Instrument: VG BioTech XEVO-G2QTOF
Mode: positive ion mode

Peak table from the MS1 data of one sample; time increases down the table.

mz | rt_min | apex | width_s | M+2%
210.048 | 2.26 | 5.2e2 | 2 | -
498.143 | 2.26 | 4.8e2 | 1 | -
438.082 | 2.26 | 3.2e2 | 2 | -
148.058 | 2.27 | 5.7e2 | 1 | -
371.129 | 2.27 | 3.4e2 | 1 | -
245.987 | 2.27 | 3.2e2 | 1 | -
120.080 | 2.27 | 2.9e2 | 1 | -
186.960 | 2.27 | 5.5e2 | 1 | -
101.043 | 2.27 | 5.5e2 | 1 | -
166.084 | 2.27 | 4.1e2 | 1 | -
361.027 | 2.27 | 5.2e2 | 2 | -
165.058 | 2.27 | 7.9e2 | 2 | -
262.994 | 2.27 | 4.2e2 | 1 | -
98.060 | 2.27 | 4.5e2 | 2 | -
154.994 | 2.27 | 3.3e2 | 0 | -
119.053 | 2.27 | 5.5e2 | 1 | -
305.122 | 2.28 | 3.9e2 | 3 | -
127.039 | 2.28 | 3.8e2 | 1 | -
321.096 | 2.28 | 4.9e2 | 1 | -
336.051 | 2.28 | 3.1e2 | 1 | -
224.078 | 2.28 | 4.1e2 | 2 | -
361.031 | 2.28 | 3.9e2 | 2 | -
141.524 | 2.28 | 3.1e2 | 2 | -
262.996 | 2.29 | 5.3e2 | 2 | -
305.117 | 2.29 | 4.2e2 | 1 | -
173.023 | 2.29 | 5.4e2 | 2 | -
184.020 | 2.29 | 4.0e2 | 1 | -
148.062 | 2.29 | 3.3e2 | 2 | -
147.066 | 2.29 | 5.9e2 | 3 | -
101.042 | 2.29 | 5.8e2 | 2 | -
227.075 | 2.29 | 3.7e2 | 1 | -
130.048 | 2.29 | 3.2e2 | 1 | -
279.093 | 2.29 | 3.0e2 | 2 | -
290.987 | 2.30 | 5.6e2 | 1 | -
168.045 | 2.30 | 4.8e2 | 4 | -
321.094 | 2.30 | 4.4e2 | 2 | -
262.989 | 2.30 | 5.7e2 | 2 | -
147.069 | 2.30 | 6.4e2 | 1 | -
407.154 | 2.31 | 4.2e2 | 1 | -
407.159 | 2.32 | 4.4e2 | 2 | -
